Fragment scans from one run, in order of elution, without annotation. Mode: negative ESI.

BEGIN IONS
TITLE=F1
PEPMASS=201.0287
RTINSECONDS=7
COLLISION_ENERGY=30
59.016 19
61.987 100
66.009 15
76.970 23
98.953 29
99.927 16
116.930 29
119.015 15
138.907 25
138.943 21
END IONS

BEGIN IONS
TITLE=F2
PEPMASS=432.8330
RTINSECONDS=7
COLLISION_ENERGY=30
59.015 12
61.988 30
119.946 18
146.965 100
188.941 11
265.149 69
294.912 41
432.827 25
END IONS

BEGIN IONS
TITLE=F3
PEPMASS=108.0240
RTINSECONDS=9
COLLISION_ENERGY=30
45.993 6
46.007 26
61.990 37
66.009 65
90.005 27
99.926 100
108.024 29
END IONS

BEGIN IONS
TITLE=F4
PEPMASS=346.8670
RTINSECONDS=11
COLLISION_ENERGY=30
59.014 34
116.929 30
178.943 32
188.944 25
204.920 36
222.929 46
226.064 19
227.230 19
248.969 49
248.981 100
END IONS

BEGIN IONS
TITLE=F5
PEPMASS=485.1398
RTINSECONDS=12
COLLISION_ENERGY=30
342.843 1
400.873 2
423.217 1
466.863 2
466.886 1
485.139 100
END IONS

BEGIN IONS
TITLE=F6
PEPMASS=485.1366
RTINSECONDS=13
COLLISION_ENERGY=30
265.142 1
360.854 1
400.869 3
466.869 1
485.140 100
END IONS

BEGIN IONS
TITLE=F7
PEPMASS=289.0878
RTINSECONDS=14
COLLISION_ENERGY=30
169.067 1
183.041 2
184.049 2
203.073 1
211.042 5
212.050 15
227.210 1
289.087 100
END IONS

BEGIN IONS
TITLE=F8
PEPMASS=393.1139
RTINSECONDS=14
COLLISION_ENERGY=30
59.014 9
61.988 8
96.967 4
119.015 6
146.968 21
248.977 100
255.238 19
END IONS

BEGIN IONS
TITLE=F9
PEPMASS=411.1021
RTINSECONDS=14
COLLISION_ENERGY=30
59.018 6
60.995 2
374.839 11
411.104 100
END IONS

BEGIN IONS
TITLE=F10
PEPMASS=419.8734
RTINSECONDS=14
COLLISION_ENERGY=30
60.018 9
61.991 37
116.926 13
146.964 100
146.975 29
END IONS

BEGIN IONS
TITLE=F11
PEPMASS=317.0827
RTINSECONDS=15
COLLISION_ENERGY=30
61.989 94
116.929 17
146.966 100
176.895 3
194.906 7
212.049 2
255.233 2
280.868 1
298.883 3
317.081 22
END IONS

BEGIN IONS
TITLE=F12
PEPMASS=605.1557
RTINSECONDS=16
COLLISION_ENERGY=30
146.965 4
265.150 1
349.867 1
350.121 2
506.812 1
586.779 1
605.162 100
END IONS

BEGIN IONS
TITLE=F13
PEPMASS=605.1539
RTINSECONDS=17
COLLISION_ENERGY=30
61.987 1
146.962 2
146.971 1
265.148 2
350.126 1
507.799 1
603.228 3
605.159 100
END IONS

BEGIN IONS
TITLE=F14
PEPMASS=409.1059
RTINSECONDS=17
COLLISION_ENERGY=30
59.014 1
212.060 1
248.976 1
288.078 1
409.108 100
END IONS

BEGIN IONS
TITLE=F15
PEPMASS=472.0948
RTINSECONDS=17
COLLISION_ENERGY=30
61.988 100
248.976 20
301.948 2
409.101 3
END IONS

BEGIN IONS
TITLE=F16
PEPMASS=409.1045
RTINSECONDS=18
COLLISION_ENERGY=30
212.047 1
238.835 1
288.079 2
409.108 100
END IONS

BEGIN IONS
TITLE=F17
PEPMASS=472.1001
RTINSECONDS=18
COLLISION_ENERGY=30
45.994 2
61.989 100
146.967 1
248.976 22
409.109 16
END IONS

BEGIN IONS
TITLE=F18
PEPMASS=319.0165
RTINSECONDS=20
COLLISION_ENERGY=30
59.015 10
61.991 5
79.958 100
80.967 8
81.956 10
116.928 31
146.965 3
END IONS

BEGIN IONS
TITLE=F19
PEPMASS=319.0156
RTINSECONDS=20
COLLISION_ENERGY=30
79.958 100
80.968 20
257.955 28
END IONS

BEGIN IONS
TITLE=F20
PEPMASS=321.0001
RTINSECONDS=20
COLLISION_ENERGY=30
61.986 12
79.957 100
80.966 33
96.959 15
END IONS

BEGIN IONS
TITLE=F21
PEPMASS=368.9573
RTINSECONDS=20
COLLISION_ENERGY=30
79.953 100
244.906 55
END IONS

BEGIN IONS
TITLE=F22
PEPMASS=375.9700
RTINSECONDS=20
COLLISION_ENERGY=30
78.918 99
80.917 100
80.967 80
96.961 66
114.934 48
END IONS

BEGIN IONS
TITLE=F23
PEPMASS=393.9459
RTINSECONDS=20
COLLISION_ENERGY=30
96.958 100
116.924 82
END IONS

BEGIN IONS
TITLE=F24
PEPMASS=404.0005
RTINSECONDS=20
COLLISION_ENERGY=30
80.916 23
96.963 100
114.924 41
END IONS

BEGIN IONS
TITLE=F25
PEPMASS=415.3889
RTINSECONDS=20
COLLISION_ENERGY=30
79.958 24
96.957 100
98.962 3
114.924 34
116.924 15
END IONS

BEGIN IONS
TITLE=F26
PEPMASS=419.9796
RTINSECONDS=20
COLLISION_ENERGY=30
61.988 63
78.919 100
79.958 72
80.913 58
96.963 55
114.919 69
114.928 17
END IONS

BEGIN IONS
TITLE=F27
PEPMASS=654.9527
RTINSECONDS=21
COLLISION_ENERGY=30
581.019 44
616.997 18
618.984 100
619.006 9
654.950 94
END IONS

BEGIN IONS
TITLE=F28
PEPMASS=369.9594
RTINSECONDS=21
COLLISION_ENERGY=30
79.958 100
96.957 44
280.052 75
END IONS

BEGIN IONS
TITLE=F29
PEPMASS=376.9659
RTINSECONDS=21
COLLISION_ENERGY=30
61.990 19
79.956 33
80.918 100
281.242 83
END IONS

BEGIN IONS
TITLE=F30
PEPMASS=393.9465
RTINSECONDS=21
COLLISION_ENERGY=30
80.915 65
96.962 91
116.921 100
END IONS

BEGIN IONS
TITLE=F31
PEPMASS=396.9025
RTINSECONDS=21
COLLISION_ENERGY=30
59.013 8
79.957 10
96.959 100
114.928 44
116.923 9
END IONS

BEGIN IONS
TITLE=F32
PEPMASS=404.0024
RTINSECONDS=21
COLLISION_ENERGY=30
78.921 49
79.957 44
80.917 59
223.044 16
331.032 100
END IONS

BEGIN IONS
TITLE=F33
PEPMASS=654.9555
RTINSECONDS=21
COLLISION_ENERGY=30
112.040 10
248.054 58
405.125 65
581.009 23
583.018 58
616.971 24
616.996 12
618.971 48
618.999 100
654.954 25
END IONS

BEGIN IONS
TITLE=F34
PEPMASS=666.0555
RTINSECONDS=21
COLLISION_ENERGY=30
666.061 100
END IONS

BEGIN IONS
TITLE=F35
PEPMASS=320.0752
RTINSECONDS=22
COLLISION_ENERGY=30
65.999 6
79.958 12
112.039 4
148.982 7
156.008 9
163.051 13
199.999 100
227.995 7
235.074 67
274.050 5
END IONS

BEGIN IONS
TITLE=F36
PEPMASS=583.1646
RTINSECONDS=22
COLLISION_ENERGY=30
112.038 21
123.009 100
236.056 61
318.059 12
345.069 52
346.075 11
412.081 16
458.118 14
471.127 15
583.168 40
END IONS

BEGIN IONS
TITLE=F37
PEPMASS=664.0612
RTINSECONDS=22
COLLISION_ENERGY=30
664.068 100
664.180 1
END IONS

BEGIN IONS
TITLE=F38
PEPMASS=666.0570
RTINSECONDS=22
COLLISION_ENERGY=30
666.061 100
END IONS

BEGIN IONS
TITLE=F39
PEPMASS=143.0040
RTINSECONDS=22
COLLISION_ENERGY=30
59.013 6
65.999 4
69.976 100
END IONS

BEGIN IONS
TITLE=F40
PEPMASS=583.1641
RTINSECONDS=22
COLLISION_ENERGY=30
112.040 14
123.008 100
190.015 16
236.057 65
345.070 38
346.083 12
412.081 16
458.117 17
471.130 16
583.169 37
END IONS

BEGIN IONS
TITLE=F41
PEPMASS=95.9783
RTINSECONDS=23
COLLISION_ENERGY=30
60.967 28
77.971 100
79.957 62
95.978 26
END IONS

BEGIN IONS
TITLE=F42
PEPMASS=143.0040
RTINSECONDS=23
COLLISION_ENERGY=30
59.015 4
65.999 3
69.975 100
END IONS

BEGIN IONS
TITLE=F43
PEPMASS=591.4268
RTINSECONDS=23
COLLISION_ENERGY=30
307.157 2
335.187 1
575.434 1
591.429 100
END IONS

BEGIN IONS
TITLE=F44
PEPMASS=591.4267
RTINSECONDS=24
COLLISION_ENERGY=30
307.156 2
335.188 1
591.429 100
END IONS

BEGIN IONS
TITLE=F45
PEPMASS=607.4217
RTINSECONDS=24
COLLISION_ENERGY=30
351.181 91
591.435 100
END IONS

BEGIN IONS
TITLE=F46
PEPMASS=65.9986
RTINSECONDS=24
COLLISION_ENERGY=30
66.000 100
END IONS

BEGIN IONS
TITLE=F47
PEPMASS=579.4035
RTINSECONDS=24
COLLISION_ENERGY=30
323.166 2
579.409 100
END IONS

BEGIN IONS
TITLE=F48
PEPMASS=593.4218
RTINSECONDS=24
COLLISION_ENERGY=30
309.150 1
337.182 1
579.407 1
593.423 100
END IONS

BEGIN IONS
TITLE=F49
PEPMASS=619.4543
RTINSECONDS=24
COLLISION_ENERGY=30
156.066 1
335.187 1
337.187 1
593.420 3
617.487 1
619.449 100
END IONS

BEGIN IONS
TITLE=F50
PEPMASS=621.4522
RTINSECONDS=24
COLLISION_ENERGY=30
337.184 1
619.449 1
621.456 100
END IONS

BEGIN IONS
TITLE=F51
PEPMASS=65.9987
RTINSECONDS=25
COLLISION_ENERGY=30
65.999 100
END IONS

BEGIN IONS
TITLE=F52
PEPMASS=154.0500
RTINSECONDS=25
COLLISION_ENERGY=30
43.020 100
END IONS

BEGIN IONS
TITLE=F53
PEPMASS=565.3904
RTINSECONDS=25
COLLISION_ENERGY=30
309.154 4
565.394 100
END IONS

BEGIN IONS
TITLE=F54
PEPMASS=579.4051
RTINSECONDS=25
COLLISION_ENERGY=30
323.168 3
565.387 1
579.410 100
END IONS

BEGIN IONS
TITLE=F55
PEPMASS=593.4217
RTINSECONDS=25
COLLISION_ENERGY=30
309.153 1
337.183 1
579.409 1
593.425 100
END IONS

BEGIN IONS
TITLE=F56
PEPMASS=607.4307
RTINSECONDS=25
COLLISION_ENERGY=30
323.168 1
351.180 1
593.423 1
607.437 100
END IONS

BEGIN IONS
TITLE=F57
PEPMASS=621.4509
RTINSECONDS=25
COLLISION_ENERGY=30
337.181 1
607.441 2
621.457 100
END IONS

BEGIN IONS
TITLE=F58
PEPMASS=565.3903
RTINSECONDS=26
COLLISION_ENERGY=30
309.152 4
565.394 100
END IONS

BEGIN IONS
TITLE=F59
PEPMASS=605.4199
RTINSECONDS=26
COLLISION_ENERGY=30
323.170 1
565.389 4
603.504 1
605.424 100
END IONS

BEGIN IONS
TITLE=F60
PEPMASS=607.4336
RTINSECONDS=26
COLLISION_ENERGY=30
323.166 1
607.437 100
END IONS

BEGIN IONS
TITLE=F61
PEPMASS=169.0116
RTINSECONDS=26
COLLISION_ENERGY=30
67.006 2
69.034 9
95.978 100
97.027 16
END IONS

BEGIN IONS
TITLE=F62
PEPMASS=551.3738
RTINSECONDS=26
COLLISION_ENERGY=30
295.135 4
551.379 100
END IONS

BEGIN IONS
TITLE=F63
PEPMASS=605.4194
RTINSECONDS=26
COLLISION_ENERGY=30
323.169 1
551.378 1
578.189 1
605.424 100
END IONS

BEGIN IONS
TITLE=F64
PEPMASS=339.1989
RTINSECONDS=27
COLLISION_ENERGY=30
183.011 6
339.200 100
END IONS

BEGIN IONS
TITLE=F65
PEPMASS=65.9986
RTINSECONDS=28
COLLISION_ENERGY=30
65.999 100
END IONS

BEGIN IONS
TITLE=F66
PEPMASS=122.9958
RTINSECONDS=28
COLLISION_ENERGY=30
64.006 72
68.998 37
122.996 100
END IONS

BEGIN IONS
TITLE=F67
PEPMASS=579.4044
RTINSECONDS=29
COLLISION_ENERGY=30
323.167 2
579.409 100
END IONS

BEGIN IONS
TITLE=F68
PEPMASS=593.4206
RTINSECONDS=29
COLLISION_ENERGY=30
309.154 1
337.182 1
579.403 1
593.425 100
END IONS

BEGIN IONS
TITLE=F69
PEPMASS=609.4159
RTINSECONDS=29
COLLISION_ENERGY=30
325.148 1
593.425 1
609.421 100
END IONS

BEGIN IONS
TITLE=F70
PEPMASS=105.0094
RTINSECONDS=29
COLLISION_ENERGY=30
50.004 100
END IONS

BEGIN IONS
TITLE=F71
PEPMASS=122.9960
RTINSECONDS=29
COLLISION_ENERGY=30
50.004 64
122.997 100
END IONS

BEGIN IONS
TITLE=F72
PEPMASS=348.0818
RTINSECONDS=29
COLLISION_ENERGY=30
41.999 28
66.000 49
93.009 18
112.039 17
126.032 22
154.027 27
155.033 69
199.020 29
221.033 40
227.056 100
END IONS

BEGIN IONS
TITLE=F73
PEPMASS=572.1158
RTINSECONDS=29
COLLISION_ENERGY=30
80.965 100
96.008 7
142.049 2
159.970 25
206.012 69
END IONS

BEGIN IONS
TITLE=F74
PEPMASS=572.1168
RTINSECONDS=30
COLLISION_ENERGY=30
80.965 100
96.009 8
142.051 3
159.971 25
206.012 64
303.093 1
END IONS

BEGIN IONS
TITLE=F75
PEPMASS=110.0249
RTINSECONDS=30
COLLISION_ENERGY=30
50.006 100
END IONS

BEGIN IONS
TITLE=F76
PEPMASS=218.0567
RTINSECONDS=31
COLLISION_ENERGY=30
41.999 50
71.971 26
119.026 86
126.908 56
134.013 100
145.015 27
149.001 26
173.010 26
178.037 47
191.042 29
END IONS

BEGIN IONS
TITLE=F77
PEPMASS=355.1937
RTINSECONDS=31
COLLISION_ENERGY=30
183.012 4
355.196 100
END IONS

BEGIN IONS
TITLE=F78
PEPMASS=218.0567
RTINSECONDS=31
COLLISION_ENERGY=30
42.000 56
80.963 26
106.017 23
119.028 82
126.910 60
134.012 100
145.001 19
163.014 24
178.039 26
191.049 29
END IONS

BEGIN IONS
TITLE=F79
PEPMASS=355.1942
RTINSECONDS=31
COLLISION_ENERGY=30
183.012 3
341.175 1
355.195 100
END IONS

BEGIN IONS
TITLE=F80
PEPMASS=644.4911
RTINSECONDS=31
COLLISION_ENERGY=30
388.252 2
644.496 100
END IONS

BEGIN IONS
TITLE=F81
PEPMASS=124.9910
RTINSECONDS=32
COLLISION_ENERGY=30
79.959 51
95.953 3
96.962 100
END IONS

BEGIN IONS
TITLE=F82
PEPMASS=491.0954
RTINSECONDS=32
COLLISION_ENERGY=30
96.960 11
124.991 100
156.046 1
186.056 1
213.068 7
230.045 3
249.078 3
257.057 34
276.085 19
303.098 41
END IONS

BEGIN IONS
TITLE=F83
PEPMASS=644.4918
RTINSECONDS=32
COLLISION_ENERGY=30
388.252 2
644.494 100
END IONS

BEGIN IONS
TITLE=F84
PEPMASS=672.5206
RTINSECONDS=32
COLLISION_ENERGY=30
388.252 1
644.496 10
672.525 100
END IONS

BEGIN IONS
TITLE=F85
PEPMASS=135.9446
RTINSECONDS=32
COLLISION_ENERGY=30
109.943 100
END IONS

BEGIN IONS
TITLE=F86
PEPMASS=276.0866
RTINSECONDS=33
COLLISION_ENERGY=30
65.999 64
79.957 100
80.965 33
98.024 25
118.031 25
135.946 29
146.024 26
150.056 22
174.056 43
219.066 35
END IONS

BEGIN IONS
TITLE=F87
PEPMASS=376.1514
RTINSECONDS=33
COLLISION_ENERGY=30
126.060 100
161.072 3
END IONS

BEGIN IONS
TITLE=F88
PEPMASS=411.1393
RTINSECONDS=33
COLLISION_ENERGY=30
57.977 7
61.989 2
97.028 2
112.042 3
124.040 4
126.055 100
135.945 2
156.067 2
161.070 2
195.021 3
END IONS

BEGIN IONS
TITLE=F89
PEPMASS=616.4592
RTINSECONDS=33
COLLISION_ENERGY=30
360.216 1
616.462 100
END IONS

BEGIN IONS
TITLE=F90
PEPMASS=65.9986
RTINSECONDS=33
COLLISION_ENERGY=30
66.000 100
END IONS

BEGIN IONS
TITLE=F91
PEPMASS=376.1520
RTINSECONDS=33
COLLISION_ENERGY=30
126.060 100
161.072 3
END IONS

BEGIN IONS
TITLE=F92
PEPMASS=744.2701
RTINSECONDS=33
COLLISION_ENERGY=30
124.004 3
126.056 100
170.045 36
171.048 9
222.077 58
249.088 7
251.104 96
321.071 26
367.117 19
376.149 55
END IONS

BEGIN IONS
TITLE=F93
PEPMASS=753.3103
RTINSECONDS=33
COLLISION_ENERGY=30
126.057 88
251.104 100
376.152 62
END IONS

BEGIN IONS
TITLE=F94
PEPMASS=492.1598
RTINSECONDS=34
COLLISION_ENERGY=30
110.975 2
124.039 5
124.991 14
126.056 2
138.056 3
156.066 24
170.044 8
250.072 100
277.090 2
304.106 3
END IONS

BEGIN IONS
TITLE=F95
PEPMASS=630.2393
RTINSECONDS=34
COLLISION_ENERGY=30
112.040 4
124.040 2
126.056 100
156.066 49
251.103 47
308.086 1
374.197 2
376.149 16
END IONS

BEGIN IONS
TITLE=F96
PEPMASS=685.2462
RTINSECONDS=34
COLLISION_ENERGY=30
126.056 100
161.070 1
251.103 58
308.089 42
376.151 21
END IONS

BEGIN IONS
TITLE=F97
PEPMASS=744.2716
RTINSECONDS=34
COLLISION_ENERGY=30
126.056 96
156.067 4
170.044 21
222.076 49
242.065 13
249.087 6
251.104 100
321.071 19
367.116 16
376.150 44
END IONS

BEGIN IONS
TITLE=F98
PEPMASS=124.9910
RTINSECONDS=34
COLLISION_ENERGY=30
79.959 50
95.953 3
96.962 100
END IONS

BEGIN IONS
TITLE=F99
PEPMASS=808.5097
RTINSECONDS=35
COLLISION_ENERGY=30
303.232 2
375.229 5
808.518 100
END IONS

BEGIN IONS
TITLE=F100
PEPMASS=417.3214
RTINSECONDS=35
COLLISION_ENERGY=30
59.014 100
END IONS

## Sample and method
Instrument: ABI Sciex 6600 TripleTOF
Method: HILIC, negative mode
Run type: pooled QC
This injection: sample source: holobiont; chromatography: HILIC; ACQUITY UPLC BEH Amide (100 x 2.1mm,1.7um); material: Holobiont
Title: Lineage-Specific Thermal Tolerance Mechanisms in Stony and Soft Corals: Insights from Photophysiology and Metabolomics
